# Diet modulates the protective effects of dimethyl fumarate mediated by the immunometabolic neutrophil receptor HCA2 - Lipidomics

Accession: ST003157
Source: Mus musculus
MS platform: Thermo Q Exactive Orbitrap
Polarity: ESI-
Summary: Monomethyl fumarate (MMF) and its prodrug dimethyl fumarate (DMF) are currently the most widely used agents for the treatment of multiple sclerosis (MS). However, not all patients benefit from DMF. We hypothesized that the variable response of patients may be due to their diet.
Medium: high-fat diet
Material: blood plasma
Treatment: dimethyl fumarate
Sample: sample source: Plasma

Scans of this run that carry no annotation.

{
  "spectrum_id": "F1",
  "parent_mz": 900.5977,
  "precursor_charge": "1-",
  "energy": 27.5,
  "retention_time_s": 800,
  "peakList": [[68.088, 6], [91.972, 12], [91.979, 16], [112.987, 100], [164.961, 6], [168.792, 6], [204.212, 6], [309.280, 7], [411.084, 6], [770.532, 8], [893.388, 8]]
}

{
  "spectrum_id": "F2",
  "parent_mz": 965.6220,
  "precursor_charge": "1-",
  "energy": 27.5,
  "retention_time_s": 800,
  "peakList": [[91.977, 16], [112.987, 100], [140.061, 4], [205.965, 4], [223.139, 4], [238.925, 5], [245.006, 5], [637.822, 5], [769.619, 11], [950.229, 6]]
}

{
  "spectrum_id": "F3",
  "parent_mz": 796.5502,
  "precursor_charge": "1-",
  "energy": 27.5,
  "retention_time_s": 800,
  "peakList": [[91.976, 11], [168.044, 8], [279.233, 100], [466.330, 9], [728.559, 10]]
}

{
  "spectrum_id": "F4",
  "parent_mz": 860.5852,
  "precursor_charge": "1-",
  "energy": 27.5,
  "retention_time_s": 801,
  "peakList": [[72.882, 13], [91.977, 58], [167.903, 11], [168.045, 13], [176.132, 14], [182.094, 13], [220.258, 12], [279.234, 15], [280.237, 15], [283.239, 18], [283.265, 39], [284.266, 27], [307.265, 97], [308.267, 100], [309.271, 42], [309.924, 12], [327.234, 33], [418.744, 11], [595.664, 11], [800.618, 18]]
}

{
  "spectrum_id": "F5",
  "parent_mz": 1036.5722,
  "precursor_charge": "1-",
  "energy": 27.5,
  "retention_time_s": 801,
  "peakList": [[77.974, 9], [91.977, 43], [112.987, 100], [180.974, 13], [336.041, 9], [399.112, 10], [545.864, 10]]
}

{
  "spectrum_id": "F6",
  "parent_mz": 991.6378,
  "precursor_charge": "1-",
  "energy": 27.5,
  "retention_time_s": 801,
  "peakList": [[91.976, 18], [112.987, 100], [263.035, 17], [405.239, 18], [623.468, 19]]
}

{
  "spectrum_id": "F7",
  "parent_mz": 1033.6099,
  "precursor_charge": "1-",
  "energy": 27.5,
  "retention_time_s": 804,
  "peakList": [[88.901, 5], [91.975, 27], [112.987, 100], [180.975, 10], [403.858, 6], [525.787, 6], [623.420, 7]]
}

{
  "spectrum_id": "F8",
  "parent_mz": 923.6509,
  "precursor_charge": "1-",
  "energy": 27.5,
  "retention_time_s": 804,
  "peakList": [[91.972, 21], [91.978, 17], [112.987, 100], [130.072, 8], [152.110, 9], [155.054, 9], [168.986, 9], [469.663, 10], [469.730, 9], [497.802, 11], [574.450, 10], [752.966, 13], [795.645, 22]]
}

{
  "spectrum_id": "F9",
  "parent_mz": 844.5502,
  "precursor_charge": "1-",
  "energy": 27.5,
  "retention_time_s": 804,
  "peakList": [[89.025, 26], [91.975, 43], [109.972, 8], [152.833, 9], [191.775, 10], [200.040, 9], [231.212, 13], [279.234, 37], [285.260, 26], [297.279, 16], [329.249, 100], [464.316, 20], [490.435, 9], [770.625, 13]]
}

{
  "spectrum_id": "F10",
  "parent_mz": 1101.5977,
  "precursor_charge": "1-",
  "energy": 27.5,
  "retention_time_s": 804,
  "peakList": [[76.998, 10], [91.975, 39], [112.987, 100], [125.877, 10], [134.886, 9], [136.180, 10], [140.923, 10], [154.092, 10], [180.975, 14], [352.075, 11], [429.170, 11], [452.289, 10], [472.454, 10], [474.049, 12]]
}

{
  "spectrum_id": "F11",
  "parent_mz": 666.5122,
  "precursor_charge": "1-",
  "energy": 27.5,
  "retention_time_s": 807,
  "peakList": [[61.029, 12], [78.960, 19], [91.977, 20], [152.997, 57], [173.897, 12], [241.218, 100], [288.293, 46], [377.211, 15], [395.219, 20]]
}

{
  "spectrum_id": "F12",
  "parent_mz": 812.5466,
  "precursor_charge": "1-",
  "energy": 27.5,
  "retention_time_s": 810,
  "peakList": [[88.077, 6], [91.976, 31], [136.980, 5], [143.057, 6], [281.248, 100], [283.264, 26], [327.192, 8], [362.083, 7], [393.740, 7], [422.154, 8], [431.291, 7], [497.727, 7], [744.553, 8]]
}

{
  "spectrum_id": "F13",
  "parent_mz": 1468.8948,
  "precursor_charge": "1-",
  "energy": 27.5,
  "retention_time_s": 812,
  "peakList": [[105.882, 22], [128.167, 21], [158.050, 18], [187.061, 19], [198.254, 23], [200.057, 20], [214.927, 21], [306.082, 100], [439.776, 25], [821.807, 22], [1161.782, 28], [1358.137, 26], [1468.875, 71]]
}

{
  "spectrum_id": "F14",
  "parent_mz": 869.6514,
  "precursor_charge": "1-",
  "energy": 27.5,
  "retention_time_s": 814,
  "peakList": [[61.988, 100], [78.927, 5], [88.099, 5], [91.973, 15], [91.979, 11], [145.036, 7], [148.160, 5], [225.164, 6], [279.273, 6], [294.818, 5], [298.165, 6], [353.351, 5], [359.296, 21], [360.300, 12], [370.743, 6], [482.244, 6]]
}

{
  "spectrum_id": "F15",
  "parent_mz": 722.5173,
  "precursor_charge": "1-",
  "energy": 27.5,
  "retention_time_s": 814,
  "peakList": [[53.998, 10], [91.973, 36], [103.997, 10], [211.805, 11], [303.233, 100], [436.281, 18], [619.232, 12]]
}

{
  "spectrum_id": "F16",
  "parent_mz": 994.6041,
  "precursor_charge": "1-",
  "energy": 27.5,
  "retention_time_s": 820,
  "peakList": [[91.972, 28], [91.979, 28], [112.987, 100], [170.909, 9], [531.345, 10], [625.816, 11], [844.961, 11]]
}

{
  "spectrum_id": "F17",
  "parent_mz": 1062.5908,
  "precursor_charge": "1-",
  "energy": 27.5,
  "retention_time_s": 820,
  "peakList": [[91.971, 8], [91.976, 31], [94.883, 7], [112.987, 100], [180.973, 10], [246.854, 9], [338.797, 8], [399.720, 9], [717.203, 10], [775.281, 9]]
}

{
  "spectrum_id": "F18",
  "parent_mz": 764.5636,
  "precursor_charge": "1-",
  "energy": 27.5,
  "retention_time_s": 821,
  "peakList": [[65.956, 11], [89.995, 11], [91.976, 50], [153.144, 11], [182.808, 12], [280.881, 12], [303.233, 100], [478.328, 19], [761.944, 13]]
}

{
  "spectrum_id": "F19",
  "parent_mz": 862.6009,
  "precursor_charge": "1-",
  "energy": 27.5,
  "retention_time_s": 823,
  "peakList": [[91.977, 70], [118.848, 16], [283.243, 48], [303.234, 100], [327.233, 63], [328.770, 20], [439.469, 19], [721.337, 21], [753.734, 19]]
}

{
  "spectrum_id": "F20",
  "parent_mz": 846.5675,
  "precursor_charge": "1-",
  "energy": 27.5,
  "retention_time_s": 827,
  "peakList": [[91.975, 61], [144.178, 14], [281.164, 15], [281.249, 70], [285.258, 31], [327.756, 17], [329.247, 100], [466.329, 33], [639.302, 15], [688.617, 16], [740.025, 16], [786.645, 24]]
}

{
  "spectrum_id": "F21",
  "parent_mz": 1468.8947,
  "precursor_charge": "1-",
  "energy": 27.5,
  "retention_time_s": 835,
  "peakList": [[101.026, 9], [113.026, 8], [116.037, 6], [119.036, 5], [143.036, 7], [154.052, 8], [158.047, 23], [161.047, 5], [186.042, 4], [202.074, 4], [218.068, 8], [262.093, 10], [306.083, 100], [634.617, 8], [796.672, 4], [958.718, 11], [1161.799, 28], [1468.891, 90]]
}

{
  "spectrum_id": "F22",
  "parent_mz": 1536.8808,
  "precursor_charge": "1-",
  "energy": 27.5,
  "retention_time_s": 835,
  "peakList": [[108.152, 6], [110.254, 5], [113.027, 6], [113.879, 6], [203.355, 6], [236.988, 8], [241.635, 6], [306.083, 63], [328.064, 31], [376.205, 6], [450.599, 6], [533.130, 6], [600.089, 7], [634.606, 6], [646.838, 6], [958.726, 14], [991.748, 7], [1161.805, 31], [1468.890, 100]]
}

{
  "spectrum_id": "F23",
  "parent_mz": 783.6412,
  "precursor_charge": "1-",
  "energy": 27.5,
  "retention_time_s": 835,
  "peakList": [[78.960, 29], [91.972, 12], [91.978, 23], [168.044, 100], [294.929, 9], [463.665, 10], [783.641, 91]]
}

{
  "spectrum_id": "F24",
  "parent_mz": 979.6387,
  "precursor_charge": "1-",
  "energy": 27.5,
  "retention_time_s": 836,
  "peakList": [[91.974, 29], [112.987, 100], [173.026, 7], [261.273, 8], [288.130, 9], [512.967, 9], [612.568, 9], [783.638, 12]]
}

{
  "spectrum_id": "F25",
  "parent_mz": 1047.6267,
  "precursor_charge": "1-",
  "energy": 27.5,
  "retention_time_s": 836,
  "peakList": [[83.947, 10], [91.974, 56], [112.987, 100], [140.968, 9], [144.095, 10], [163.978, 13], [275.695, 10], [404.361, 11], [442.535, 11], [499.469, 11], [631.874, 11], [777.315, 12]]
}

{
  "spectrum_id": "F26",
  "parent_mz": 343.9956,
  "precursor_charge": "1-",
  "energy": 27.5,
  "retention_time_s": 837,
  "peakList": [[62.072, 28], [91.972, 76], [91.978, 72], [174.799, 33], [209.249, 38], [300.006, 100], [343.995, 92]]
}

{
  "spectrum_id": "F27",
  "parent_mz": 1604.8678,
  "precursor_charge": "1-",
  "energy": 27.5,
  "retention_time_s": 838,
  "peakList": [[120.847, 10], [130.760, 9], [172.636, 11], [188.375, 16], [202.472, 13], [210.768, 13], [306.083, 59], [328.065, 34], [420.734, 18], [662.095, 19], [682.653, 28], [1161.798, 49], [1468.891, 100]]
}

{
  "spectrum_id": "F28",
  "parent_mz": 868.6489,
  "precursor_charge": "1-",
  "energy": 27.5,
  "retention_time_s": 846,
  "peakList": [[65.896, 4], [90.918, 4], [91.978, 16], [93.969, 5], [331.264, 100], [377.237, 6], [494.362, 11], [808.628, 8]]
}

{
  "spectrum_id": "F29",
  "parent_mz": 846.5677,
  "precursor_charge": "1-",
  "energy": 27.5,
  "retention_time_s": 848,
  "peakList": [[62.970, 6], [66.053, 5], [68.973, 6], [79.042, 6], [91.976, 27], [158.100, 6], [168.044, 7], [240.042, 6], [245.254, 6], [281.249, 67], [283.265, 10], [295.264, 25], [297.280, 20], [331.265, 100], [464.316, 7], [750.141, 8], [786.650, 7]]
}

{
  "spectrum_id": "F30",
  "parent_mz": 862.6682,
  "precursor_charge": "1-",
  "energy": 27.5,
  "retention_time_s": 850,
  "peakList": [[81.014, 24], [81.923, 21], [90.066, 26], [91.974, 100], [118.051, 28], [275.018, 28], [454.717, 26], [490.117, 26], [668.653, 29], [702.963, 30]]
}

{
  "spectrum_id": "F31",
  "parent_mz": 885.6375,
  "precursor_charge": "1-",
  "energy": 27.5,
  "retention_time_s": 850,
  "peakList": [[71.994, 8], [91.975, 43], [112.987, 100], [169.000, 9], [174.115, 9], [250.070, 9], [334.286, 11], [429.100, 9], [757.623, 18]]
}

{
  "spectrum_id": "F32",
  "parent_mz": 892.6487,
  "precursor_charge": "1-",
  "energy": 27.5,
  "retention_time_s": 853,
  "peakList": [[91.976, 69], [303.233, 100], [327.234, 29], [333.058, 15]]
}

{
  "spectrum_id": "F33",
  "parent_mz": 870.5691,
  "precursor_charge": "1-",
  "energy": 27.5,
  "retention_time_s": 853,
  "peakList": [[73.967, 15], [91.973, 52], [91.979, 35], [196.142, 19], [283.243, 61], [327.232, 100], [474.332, 28], [492.347, 36], [565.164, 24], [810.654, 49]]
}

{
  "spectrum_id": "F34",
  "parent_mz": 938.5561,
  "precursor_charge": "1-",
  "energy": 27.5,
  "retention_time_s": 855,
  "peakList": [[91.976, 89], [95.988, 16], [98.998, 20], [283.243, 57], [327.233, 100], [491.084, 19], [491.493, 23], [492.348, 32], [802.576, 42]]
}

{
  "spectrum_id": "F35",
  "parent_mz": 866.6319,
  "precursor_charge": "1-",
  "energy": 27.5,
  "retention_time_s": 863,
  "peakList": [[91.973, 17], [105.047, 5], [129.037, 5], [139.964, 6], [173.104, 5], [202.852, 5], [259.243, 5], [296.899, 5], [303.233, 100], [352.978, 5], [520.377, 12], [704.965, 6], [806.613, 7]]
}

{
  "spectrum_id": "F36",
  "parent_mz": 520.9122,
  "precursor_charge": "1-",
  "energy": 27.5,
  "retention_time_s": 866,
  "peakList": [[91.975, 100], [112.987, 61], [121.127, 30], [238.757, 33], [261.168, 39], [464.064, 39], [465.040, 35]]
}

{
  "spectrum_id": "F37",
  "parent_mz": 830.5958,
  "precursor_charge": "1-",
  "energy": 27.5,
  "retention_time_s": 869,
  "peakList": [[91.973, 11], [118.006, 8], [202.912, 9], [279.233, 100], [283.265, 34], [311.812, 12], [327.377, 9], [575.767, 11], [743.300, 12]]
}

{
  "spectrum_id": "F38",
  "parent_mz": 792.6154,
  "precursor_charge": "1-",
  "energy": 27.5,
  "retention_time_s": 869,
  "peakList": [[79.058, 4], [91.972, 8], [91.979, 12], [186.917, 4], [255.233, 100], [277.281, 4], [283.264, 6], [415.471, 5], [429.207, 4], [431.367, 5], [476.346, 5], [494.358, 6], [582.471, 4], [732.590, 9]]
}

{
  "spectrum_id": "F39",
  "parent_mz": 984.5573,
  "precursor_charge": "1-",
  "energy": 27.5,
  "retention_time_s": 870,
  "peakList": [[91.976, 42], [112.987, 19], [283.265, 24], [303.234, 51], [324.703, 12], [331.265, 100], [415.314, 12], [515.899, 13], [780.592, 38], [819.455, 16]]
}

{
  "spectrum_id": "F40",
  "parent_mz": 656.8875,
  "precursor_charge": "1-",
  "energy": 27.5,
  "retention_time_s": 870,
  "peakList": [[76.017, 31], [91.974, 100], [141.016, 35], [185.956, 31], [301.149, 34], [320.875, 34], [375.115, 35], [462.836, 37]]
}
